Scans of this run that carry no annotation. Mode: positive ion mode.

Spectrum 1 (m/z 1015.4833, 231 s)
(1015.477, 100); (812.398, 16); (811.390, 27); (801.388, 32); (683.339, 60); (597.299, 15); (584.271, 50); (469.241, 30); (370.171, 30); (228.134, 14)

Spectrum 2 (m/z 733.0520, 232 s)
(645.017, 9); (644.012, 100); (641.002, 7); (623.036, 11); (622.027, 66); (602.024, 7); (377.016, 18); (167.025, 8); (149.012, 8); (131.003, 29)

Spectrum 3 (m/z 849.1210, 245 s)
(645.012, 4); (644.008, 25); (622.037, 3); (229.101, 14); (228.100, 100)

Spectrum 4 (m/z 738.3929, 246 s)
(645.010, 20); (644.010, 100); (582.327, 16); (451.227, 6); (354.176, 7); (323.173, 8); (213.160, 10); (185.164, 5); (136.074, 5); (115.038, 25)

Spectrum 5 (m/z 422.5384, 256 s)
(393.972, 10); (377.017, 7); (331.959, 11); (167.022, 13); (150.014, 8); (149.011, 31); (132.004, 8); (131.001, 100); (112.991, 23); (98.976, 11)

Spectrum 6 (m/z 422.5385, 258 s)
(393.974, 10); (329.960, 6); (268.931, 8); (167.023, 10); (149.012, 39); (131.002, 100); (112.990, 10); (98.976, 11)

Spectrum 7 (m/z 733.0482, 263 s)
(645.011, 14); (644.010, 100); (641.004, 10); (623.033, 18); (622.028, 98); (602.019, 12); (377.021, 27); (149.013, 25); (131.001, 43); (115.035, 23)

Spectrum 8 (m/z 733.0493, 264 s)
(645.008, 9); (644.011, 100); (623.034, 9); (622.031, 61); (602.022, 5); (377.017, 24); (149.012, 19); (131.002, 29); (115.035, 6); (112.990, 5)

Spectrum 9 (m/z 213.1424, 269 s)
(213.142, 22); (195.132, 24); (179.100, 23); (145.043, 36); (131.047, 18); (129.049, 100); (127.032, 14); (113.017, 31); (111.038, 61); (95.006, 16)

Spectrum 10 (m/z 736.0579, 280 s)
(645.005, 18); (644.010, 100); (623.050, 7); (622.029, 59); (602.023, 7); (377.017, 13); (167.022, 6); (149.012, 15); (131.001, 25)

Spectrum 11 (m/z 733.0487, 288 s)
(645.011, 16); (644.009, 100); (623.033, 8); (622.030, 67); (602.024, 9); (377.020, 16); (187.140, 8); (149.012, 9); (131.001, 33); (115.036, 17)

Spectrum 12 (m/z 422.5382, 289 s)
(393.972, 13); (290.924, 9); (191.960, 7); (167.022, 10); (151.011, 10); (150.017, 6); (149.012, 42); (131.001, 100); (112.990, 6); (100.992, 9)

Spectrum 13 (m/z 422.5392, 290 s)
(393.977, 16); (274.937, 8); (167.022, 10); (149.012, 45); (132.005, 11); (131.001, 100); (100.990, 9); (98.976, 14)

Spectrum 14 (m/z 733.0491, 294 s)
(645.030, 7); (644.011, 100); (622.031, 30); (504.256, 5); (377.017, 8); (244.107, 6); (167.025, 5); (149.012, 11); (131.002, 15); (115.037, 11)

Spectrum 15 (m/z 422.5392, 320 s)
(393.971, 11); (167.022, 7); (150.014, 5); (149.013, 29); (137.057, 7); (135.000, 6); (131.001, 100); (112.990, 5)

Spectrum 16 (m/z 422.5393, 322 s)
(331.956, 13); (309.951, 7); (258.975, 8); (223.045, 7); (167.024, 9); (149.013, 39); (131.001, 100); (113.995, 8); (112.990, 15); (100.991, 7)

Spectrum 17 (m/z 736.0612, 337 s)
(645.012, 18); (644.008, 100); (623.039, 5); (622.028, 33); (602.024, 5); (377.014, 7); (158.962, 6); (131.002, 17); (115.034, 6)

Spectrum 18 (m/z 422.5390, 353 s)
(331.217, 12); (167.021, 17); (149.013, 29); (131.001, 100); (112.990, 20); (98.976, 21)

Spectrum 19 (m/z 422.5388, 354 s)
(242.949, 9); (167.020, 10); (149.011, 40); (131.001, 100); (98.975, 10)

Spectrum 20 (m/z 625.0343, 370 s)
(623.031, 17); (622.029, 100); (558.017, 4); (540.006, 11); (477.990, 4); (475.994, 2); (393.971, 2)

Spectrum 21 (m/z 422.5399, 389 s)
(393.969, 13); (287.947, 14); (258.013, 13); (220.932, 17); (149.010, 59); (131.002, 100); (112.992, 13); (98.977, 16)

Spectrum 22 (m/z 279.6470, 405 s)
(240.100, 23); (184.074, 100); (181.027, 26); (180.958, 27); (166.063, 23); (162.947, 31); (136.931, 23); (124.999, 68); (112.992, 19); (86.097, 32)

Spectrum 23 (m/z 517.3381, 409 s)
(473.199, 13); (461.209, 10); (337.280, 4); (263.237, 6); (245.225, 4); (189.168, 3); (185.077, 3); (184.074, 100); (125.000, 4); (86.097, 5)

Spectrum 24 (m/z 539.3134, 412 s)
(484.251, 20); (483.248, 100); (439.221, 3); (338.277, 2); (337.275, 13); (337.210, 3); (184.073, 3); (146.982, 19); (104.107, 41); (86.096, 6)

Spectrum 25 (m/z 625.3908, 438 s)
(623.032, 26); (622.029, 100); (558.018, 4); (541.009, 2); (540.006, 11); (477.989, 4); (475.995, 2); (455.989, 2); (393.971, 3)

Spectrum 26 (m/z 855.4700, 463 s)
(855.473, 100); (683.355, 6); (597.479, 6); (575.499, 6); (575.227, 9); (532.409, 7); (338.277, 6); (337.277, 6); (283.019, 51)

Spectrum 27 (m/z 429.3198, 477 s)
(429.318, 100); (313.276, 4); (312.295, 7); (311.295, 20); (158.963, 3); (145.102, 3)

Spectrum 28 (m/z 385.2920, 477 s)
(385.293, 100); (324.327, 23); (179.069, 4)

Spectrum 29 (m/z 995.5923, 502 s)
(995.590, 100); (993.574, 9); (810.596, 4); (683.360, 4); (306.281, 4)

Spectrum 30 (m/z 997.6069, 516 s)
(997.608, 100); (995.595, 14); (717.368, 5); (683.370, 3); (599.505, 11); (306.279, 9)

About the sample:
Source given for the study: food metagenome
Mass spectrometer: maXis
Study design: Untargeted metabolomics of food samples from a human diet study, extracted with ethanol and analysed by LC-MS on a QTOF instrument.
Preparation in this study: Ethanol extraction; C18 reversed-phase UPLC with Bruker maXis Impact QTOF mass spectrometry.
This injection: method: C18 RP-UPLC, Bruker maXis Impact QTOF; extract: ethanol; material: food
Title: ONR - Human Diet - QTOF
Repository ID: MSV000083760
